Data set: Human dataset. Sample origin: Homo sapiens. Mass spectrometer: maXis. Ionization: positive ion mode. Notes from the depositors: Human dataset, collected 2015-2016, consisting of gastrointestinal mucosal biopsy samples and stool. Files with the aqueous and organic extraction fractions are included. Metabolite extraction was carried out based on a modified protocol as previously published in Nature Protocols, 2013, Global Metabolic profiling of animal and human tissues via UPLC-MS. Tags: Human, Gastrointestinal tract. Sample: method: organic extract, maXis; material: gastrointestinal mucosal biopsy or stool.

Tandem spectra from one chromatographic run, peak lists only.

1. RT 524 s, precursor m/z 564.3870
# abundant (above 30% of base peak)
423.3723 / 525.2219
# less abundant (5-30%)
98.9834 / 155.0063 / 173.0185 / 216.0592 / 392.3796 / 393.3833 / 424.3758 / 425.3792 / 526.2238
# low abundance (below 5%)
109.0995 / 227.0415 / 313.1127 / 339.2120 / 349.3386

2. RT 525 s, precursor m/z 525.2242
# abundant (above 30% of base peak)
525.2247
# less abundant (5-30%)
184.0680 / 321.2023 / 339.2135 / 341.3079 / 354.2879 / 391.1558 / 392.1512 / 478.3141
# low abundance (below 5%)
91.0556 / 104.1037 / 121.0677 / 124.9982 / 135.0537 / 184.0944 / 186.0692 / 195.1316 / 200.0462 / 228.0508 / 242.0399 / 244.9213 / 257.0760 / 260.9275 / 271.1559 / 274.9828 / 288.2509 / 291.0689 / 314.1135 / 335.1276 / 335.1535 / 337.1973 / 338.1976 / 339.1698 / 406.8380 / 494.4159 / 506.3566

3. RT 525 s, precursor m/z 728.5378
# abundant (above 30% of base peak)
339.2810
# less abundant (5-30%)
135.1151 / 184.0692 / 247.2364 / 265.2438 / 292.2954 / 294.3111 / 337.2639 / 340.2838 / 390.2666 / 392.2818 / 587.5198 / 591.5114
# low abundance (below 5%)
109.1004 / 121.1012 / 588.5260

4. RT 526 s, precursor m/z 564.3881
# abundant (above 30% of base peak)
423.3727 / 424.3755
# less abundant (5-30%)
392.3799 / 393.3821 / 425.3806 / 525.2231
# low abundance (below 5%)
109.0990 / 155.0084 / 216.0594

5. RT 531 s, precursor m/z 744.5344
# abundant (above 30% of base peak)
184.0709 / 603.5190 / 604.5198
# less abundant (5-30%)
121.0972 / 123.1156 / 135.1155 / 165.1589 / 247.2375 / 263.2306 / 265.2489 / 306.2733 / 308.2891 / 339.2820 / 605.5262 / 606.5367
# low abundance (below 5%)
111.1153 / 133.1021 / 138.0568 / 149.1318 / 153.1268 / 267.2649 / 337.2634

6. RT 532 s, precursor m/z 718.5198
# abundant (above 30% of base peak)
184.0696 / 577.5031 / 578.5036
# less abundant (5-30%)
95.0839 / 97.0736 / 109.1029 / 123.1158 / 135.1141 / 179.1467 / 185.0773 / 186.9805 / 203.0490 / 221.2186 / 231.0446 / 239.2291 / 245.0118 / 267.0608 / 282.2747 / 295.1495 / 313.1986 / 313.2619 / 323.2222 / 331.2224 / 336.2844 / 357.2422 / 393.3251 / 426.7992 / 494.3370 / 507.3559 / 576.0753 / 577.4453 / 579.4245 / 579.5129 / 633.3714 / 674.2469 / 716.4693

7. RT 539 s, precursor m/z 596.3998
# abundant (above 30% of base peak)
411.3878
# less abundant (5-30%)
98.9861 / 123.1182 / 155.0147 / 173.0246 / 412.3946 / 424.3877 / 425.3846 / 492.3625
# low abundance (below 5%)
242.0467 / 413.3932

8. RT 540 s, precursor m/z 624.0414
# abundant (above 30% of base peak)
622.0379
# less abundant (5-30%)
477.9959 / 540.0143
# low abundance (below 5%)
558.0264

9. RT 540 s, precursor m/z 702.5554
# abundant (above 30% of base peak)
184.0780 / 313.2805 / 339.2969
# less abundant (5-30%)
109.1062 / 121.1049 / 135.1218 / 138.0591 / 149.1360 / 155.0131 / 186.0812 / 239.2400 / 247.2469 / 261.2606 / 264.2712 / 266.2923 / 279.2765 / 282.2861 / 292.3076 / 311.2661 / 314.2812 / 340.2989 / 364.2696 / 365.2739 / 390.2825 / 392.2933 / 561.5325 / 562.5375 / 563.5511 / 572.5443
# low abundance (below 5%)
103.0787 / 184.8476 / 265.2524 / 282.1611 / 284.2975 / 308.2998 / 536.5199

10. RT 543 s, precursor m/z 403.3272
# abundant (above 30% of base peak)
403.3257
# less abundant (5-30%)
115.9687 / 117.9705 / 118.9787 / 121.1043 / 147.1251 / 163.0138 / 164.9774 / 167.0484 / 171.1404 / 172.1491 / 184.0793 / 193.0143 / 194.1288 / 206.0265 / 206.1635 / 216.0459 / 229.9359 / 246.9407 / 247.9429 / 248.0571 / 264.2807 / 267.9708 / 270.9302 / 278.0170 / 327.9937 / 331.9693 / 333.9528 / 335.2550 / 337.9976 / 338.8715 / 339.2302 / 340.2634 / 343.1331 / 361.2480 / 397.1613

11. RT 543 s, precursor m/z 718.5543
# abundant (above 30% of base peak)
184.0793 / 577.5298
# less abundant (5-30%)
97.0723 / 97.1051 / 123.1207 / 125.0026 / 137.1031 / 162.1445 / 177.1309 / 179.1126 / 185.0924 / 214.9604 / 221.2453 / 239.2391 / 265.2596 / 271.1462 / 275.1014 / 277.2155 / 278.9657 / 327.2921 / 329.4064 / 339.2975 / 378.0146 / 404.1879 / 478.8256 / 500.2160 / 502.3567 / 505.3506 / 505.5070 / 506.3650 / 575.5325 / 578.5331 / 579.5345 / 580.5339 / 603.5662 / 632.6562

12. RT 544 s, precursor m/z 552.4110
# abundant (above 30% of base peak)
411.3888
# less abundant (5-30%)
98.9877 / 164.0207 / 173.0268 / 257.2555 / 295.1972 / 313.2113 / 331.2191 / 380.3953 / 412.3935 / 413.3986 / 478.3377
# low abundance (below 5%)
109.1011 / 123.1171 / 165.1643 / 381.3984 / 411.2251

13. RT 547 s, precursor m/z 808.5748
# abundant (above 30% of base peak)
146.9823 / 184.0730 / 625.5091 / 749.4994 / 808.5734
# less abundant (5-30%)
603.5272 / 604.5322 / 626.5122 / 627.5165 / 629.4670 / 750.5037 / 751.5063

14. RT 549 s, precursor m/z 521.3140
# abundant (above 30% of base peak)
521.3145
# less abundant (5-30%)
184.0707
# low abundance (below 5%)
163.0456 / 192.9513 / 195.0971 / 208.9271 / 219.0510 / 250.1836 / 263.1337 / 265.2564 / 270.1510 / 273.1880 / 299.7763 / 319.2060 / 339.9271 / 350.6790 / 351.2041 / 356.0893 / 361.2054 / 367.9420 / 369.1898 / 375.9193 / 377.1033 / 379.1867 / 379.2487 / 398.1243 / 401.2557 / 459.2263 / 466.2544 / 474.3931 / 479.2022 / 479.2655 / 504.3232 / 510.2528 / 519.2815 / 519.4128

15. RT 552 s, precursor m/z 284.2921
# abundant (above 30% of base peak)
284.2926
# less abundant (5-30%)
100.0746 / 105.0688 / 107.0843 / 112.0809 / 116.1072 / 117.9599 / 130.9592 / 133.1031 / 134.0987 / 135.0949 / 135.1249 / 143.0870 / 144.1409 / 145.1008 / 147.1225 / 153.1306 / 157.0640 / 172.1290 / 172.1655 / 185.1327 / 187.1434 / 197.0968 / 201.1583 / 202.8477 / 204.8713 / 211.8712 / 215.8896 / 228.8924 / 230.8875 / 233.8965 / 238.8726 / 245.1022 / 259.2003 / 269.2354 / 282.2191

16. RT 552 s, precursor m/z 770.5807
# abundant (above 30% of base peak)
184.0725
# less abundant (5-30%)
138.0550 / 168.0656 / 186.0745 / 204.0855 / 264.2667 / 265.2675 / 282.2767 / 366.1382 / 506.4901 / 518.4846 / 519.4896 / 629.5401 / 630.5450
# low abundance (below 5%)
139.0592 / 144.0637 / 146.9819 / 185.0770 / 341.2984 / 520.5042 / 536.4980

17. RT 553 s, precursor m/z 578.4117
# abundant (above 30% of base peak)
437.3950 / 438.3980
# less abundant (5-30%)
95.0865 / 98.9872 / 136.0580 / 144.0647 / 155.0144 / 161.1310 / 168.0645 / 169.9950 / 170.9864 / 177.1623 / 180.1859 / 180.9552 / 198.9322 / 206.9425 / 210.0682 / 233.2135 / 239.2424 / 252.2714 / 264.2848 / 293.3163 / 339.2195 / 349.2578 / 351.2704 / 363.3628 / 365.2506 / 375.2406 / 406.3991 / 439.4033 / 500.2090 / 506.3561 / 506.4254 / 538.7475 / 568.1492 / 576.3897

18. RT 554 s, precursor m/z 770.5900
# abundant (above 30% of base peak)
184.0738
# less abundant (5-30%)
125.0043 / 138.0552 / 168.0654 / 185.0769 / 186.0753 / 204.0854 / 264.2668 / 265.2682 / 366.1367 / 518.4858 / 519.4926 / 536.4989 / 627.5291 / 628.5339 / 629.5456 / 630.5463 / 770.6003
# low abundance (below 5%)
272.2546 / 282.2747 / 339.2822 / 341.3000 / 342.3074

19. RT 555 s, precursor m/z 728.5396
# abundant (above 30% of base peak)
339.2809
# less abundant (5-30%)
109.0994 / 135.1161 / 184.0717 / 265.2487 / 292.2966 / 308.2907 / 337.2661 / 338.2698 / 340.2847 / 390.2668 / 391.2696 / 392.2850 / 393.2872 / 587.5233
# low abundance (below 5%)
119.0858 / 121.1008 / 149.1297 / 305.2822 / 306.2713 / 464.2908 / 506.3447 / 588.5262 / 591.5191

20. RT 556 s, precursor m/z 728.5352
# abundant (above 30% of base peak)
337.2634 / 339.2794
# less abundant (5-30%)
109.0999 / 121.0976 / 135.1138 / 184.0678 / 265.2446 / 292.2921 / 305.2712 / 306.2812 / 307.2902 / 338.2707 / 340.2842 / 390.2684 / 391.2652 / 392.2818
# low abundance (below 5%)
95.0842 / 137.1346 / 139.1109 / 308.2902 / 587.5236 / 591.5270

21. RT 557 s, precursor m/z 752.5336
# abundant (above 30% of base peak)
184.0693 / 361.2632 / 392.2807
# less abundant (5-30%)
109.0999 / 117.0691 / 129.0509 / 131.0842 / 135.1143 / 138.0518 / 138.8376 / 145.0945 / 157.0970 / 164.0046 / 185.0728 / 203.1710 / 241.1864 / 265.2381 / 294.3080 / 307.2938 / 319.2768 / 330.2715 / 361.3158 / 362.2664 / 364.2510 / 389.2963 / 393.2852 / 466.3062 / 502.3082 / 551.4805 / 573.4595 / 577.4953 / 578.5047 / 579.5097 / 611.5209 / 613.5352 / 614.5265

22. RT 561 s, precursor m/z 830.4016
# abundant (above 30% of base peak)
184.0717 / 830.4014
# less abundant (5-30%)
123.0450 / 123.1200 / 124.9988 / 146.9780 / 203.0672 / 217.1579 / 297.1798 / 329.1764 / 337.7096 / 341.2955 / 394.3137 / 576.2234 / 592.2482 / 593.2657 / 609.2513 / 649.5014 / 773.4887 / 774.5038 / 775.3781 / 775.4875 / 786.5847 / 812.3973 / 813.3985
# low abundance (below 5%)
97.0997 / 215.1410 / 245.0164 / 317.0289 / 375.0946 / 504.3306 / 590.2265 / 591.2381 / 594.2222 / 640.3428 / 794.3895

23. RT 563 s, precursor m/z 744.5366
# abundant (above 30% of base peak)
184.0706 / 603.5200 / 604.5236
# less abundant (5-30%)
135.1163 / 265.2492 / 306.2719 / 339.2808 / 605.5314
# low abundance (below 5%)
95.0854 / 109.1009 / 123.1161 / 124.9984 / 308.2913 / 341.2979

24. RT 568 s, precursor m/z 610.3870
# abundant (above 30% of base peak)
425.3838 / 426.3860
# less abundant (5-30%)
98.9823 / 106.0494 / 155.0063 / 173.0154 / 184.0699 / 260.0443 / 427.3916 / 438.3799 / 439.3821 / 505.3470 / 506.3608
# low abundance (below 5%)
127.1479 / 242.0303 / 393.3842

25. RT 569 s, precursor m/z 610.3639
# abundant (above 30% of base peak)
425.3703 / 426.3729
# less abundant (5-30%)
98.9799 / 106.0440 / 155.0005 / 173.0107 / 260.0325 / 427.3748 / 438.3648 / 439.3668 / 505.3300

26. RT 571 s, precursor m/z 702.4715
# abundant (above 30% of base peak)
184.0560 / 313.2429 / 339.2568
# less abundant (5-30%)
107.0758 / 111.1045 / 121.0906 / 123.1075 / 135.1062 / 149.1154 / 153.1120 / 175.1309 / 239.2149 / 264.2402 / 265.2266 / 266.2579 / 279.2426 / 292.2696 / 306.2632 / 307.2669 / 311.2302 / 314.2480 / 337.2479 / 340.2596 / 341.2642 / 364.2219 / 365.2288 / 390.2385 / 392.2542 / 506.3136 / 561.4621 / 562.4666 / 563.4778 / 564.4897 / 643.2308
# low abundance (below 5%)
272.1646 / 282.2811

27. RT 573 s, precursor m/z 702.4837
# abundant (above 30% of base peak)
184.0595 / 313.2491 / 339.2628
# less abundant (5-30%)
95.0781 / 97.0935 / 109.0937 / 111.1075 / 121.0943 / 135.1078 / 149.1175 / 239.2184 / 265.2325 / 266.2639 / 277.2527 / 279.2500 / 280.2496 / 280.3059 / 282.2573 / 292.2738 / 305.2556 / 311.2303 / 314.2530 / 319.1642 / 340.2657 / 364.2297 / 390.2495 / 392.2744 / 430.2763 / 438.2616 / 561.4691 / 562.4741 / 563.4896 / 564.4945 / 643.2363 / 685.5048
# low abundance (below 5%)
163.1400

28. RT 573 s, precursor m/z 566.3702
# abundant (above 30% of base peak)
425.3650 / 426.3673
# less abundant (5-30%)
95.0782 / 107.0469 / 124.1089 / 155.0027 / 156.0011 / 163.1389 / 184.9991 / 216.0446 / 224.1884 / 259.0732 / 301.9808 / 394.3743 / 394.4347 / 395.3807 / 395.6594 / 423.3429 / 427.3696 / 478.2793 / 505.3265
# low abundance (below 5%)
141.1526 / 155.0255 / 198.0328 / 217.0546 / 225.0285 / 237.0216 / 305.1842 / 340.1655 / 343.1719 / 349.1507 / 424.7768 / 453.3998 / 481.4583 / 501.8543 / 548.3980

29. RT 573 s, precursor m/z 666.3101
# abundant (above 30% of base peak)
621.2556 / 621.9742 / 622.2569
# less abundant (5-30%)
74.9304 / 140.9202 / 143.0421 / 144.0568 / 155.0863 / 184.0595 / 186.0631 / 204.0753 / 217.9411 / 237.1102 / 252.2562 / 265.2543 / 265.9714 / 303.9632 / 313.1666 / 315.9480 / 319.1665 / 319.9601 / 337.2017 / 339.1581 / 340.2798 / 369.1508 / 369.9991 / 378.0717 / 413.2509 / 419.2202 / 433.1150 / 457.9440 / 622.9935 / 623.2592 / 630.5623 / 649.2356 / 654.7673

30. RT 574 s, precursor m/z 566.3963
# abundant (above 30% of base peak)
425.3826
# less abundant (5-30%)
155.0065 / 173.0142 / 216.0548 / 394.3907 / 395.3940 / 426.3875 / 427.3882 / 506.3385
# low abundance (below 5%)
95.0859 / 109.1010 / 198.0426

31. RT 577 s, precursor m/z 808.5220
# abundant (above 30% of base peak)
146.9729 / 184.0615 / 603.4873 / 625.4682 / 749.4516 / 808.5204
# less abundant (5-30%)
604.4919 / 626.4722 / 627.4102 / 627.4761 / 750.4573 / 751.3942 / 751.4571
# low abundance (below 5%)
147.9745 / 465.2030 / 628.4131

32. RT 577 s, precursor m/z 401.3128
# abundant (above 30% of base peak)
383.3028 / 401.3123
# less abundant (5-30%)
95.0805 / 97.0590 / 105.0654 / 107.0811 / 109.0938 / 119.0779 / 121.0941 / 133.0935 / 135.1072 / 145.0927 / 147.0705 / 147.1077 / 149.1245 / 157.0918 / 159.1069 / 161.0852 / 162.0867 / 163.1364 / 173.1209 / 175.0984 / 184.0620 / 191.1284 / 197.1168 / 201.1142 / 201.1476 / 211.1329 / 217.1794 / 219.1945 / 229.1432 / 239.1591 / 247.2249 / 248.2257 / 253.1770 / 365.2957

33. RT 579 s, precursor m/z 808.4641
# abundant (above 30% of base peak)
146.9622 / 184.0481 / 625.4233 / 749.3973 / 808.4622
# less abundant (5-30%)
185.0504 / 465.1680 / 603.4465 / 604.4503 / 605.4512 / 626.4269 / 627.3674 / 627.4314 / 628.3679 / 750.4009 / 751.3372 / 751.4011
# low abundance (below 5%)
263.1999

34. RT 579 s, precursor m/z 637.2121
# abundant (above 30% of base peak)
336.9752 / 393.0304 / 525.1041 / 581.1589 / 582.1617
# less abundant (5-30%)
147.0969 / 394.0341 / 469.0483 / 526.1074 / 583.1635 / 637.2120
# low abundance (below 5%)
239.0131

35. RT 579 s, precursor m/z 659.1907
# abundant (above 30% of base peak)
659.1899
# low abundance (below 5%)
104.0954 / 138.0386 / 147.0595 / 153.0314 / 186.0487 / 204.0561 / 207.1089 / 239.1133 / 254.1284 / 280.9508 / 295.1637 / 336.9733 / 350.2921 / 365.2466 / 391.1117 / 392.1120 / 393.1675 / 394.0271 / 396.0379 / 422.3250 / 438.1555 / 484.2407 / 526.1089 / 527.1098 / 581.1696 / 582.1605 / 583.1612 / 584.1617 / 593.7671 / 639.2177 / 640.2206 / 644.1858 / 651.0090 / 651.0800 / 656.3550

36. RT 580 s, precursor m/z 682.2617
# abundant (above 30% of base peak)
393.0295 / 525.1054 / 526.1059 / 581.1550 / 582.1605 / 583.1635 / 637.2126 / 638.2134 / 639.2124
# less abundant (5-30%)
138.0359 / 147.0958 / 168.0391 / 171.0492 / 175.0862 / 184.0468 / 198.0204 / 209.1216 / 235.2534 / 239.0140 / 240.0178 / 250.0575 / 295.0705 / 336.9739 / 337.0463 / 337.9761 / 338.9855 / 370.1211 / 394.0337 / 395.0382 / 423.7681 / 469.0555 / 527.1087 / 585.1658 / 637.2846 / 640.2089 / 682.2625

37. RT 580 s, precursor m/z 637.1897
# abundant (above 30% of base peak)
336.9635 / 393.0150 / 525.0837 / 581.1369
# less abundant (5-30%)
147.0919 / 239.0045 / 394.0175 / 469.0315 / 526.0867 / 582.1385 / 637.1879
# low abundance (below 5%)
583.1411

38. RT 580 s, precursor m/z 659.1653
# abundant (above 30% of base peak)
659.1646
# low abundance (below 5%)
130.0284 / 190.1310 / 265.2252 / 336.9587 / 391.0920 / 392.1021 / 394.0149 / 432.1432 / 465.4862 / 525.0838 / 526.0824 / 526.1974 / 527.0859 / 528.0821 / 581.1346 / 582.1384 / 583.1390 / 584.1400 / 637.1873 / 638.1910 / 639.1938 / 640.1932

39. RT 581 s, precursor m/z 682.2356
# abundant (above 30% of base peak)
526.0851 / 581.1359 / 582.1381 / 583.1384 / 638.1893 / 639.1885
# less abundant (5-30%)
147.0909 / 184.0411 / 189.1297 / 295.0556 / 336.9642 / 337.9640 / 338.9657 / 393.0136 / 394.0164 / 525.0830 / 527.0889 / 584.1443 / 637.1841 / 640.1923
# low abundance (below 5%)
133.0771 / 296.0576 / 469.0292 / 471.0315

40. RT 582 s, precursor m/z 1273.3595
# abundant (above 30% of base peak)
581.1329 / 637.1846 / 638.1866
# less abundant (5-30%)
525.0803 / 582.1354 / 639.1912
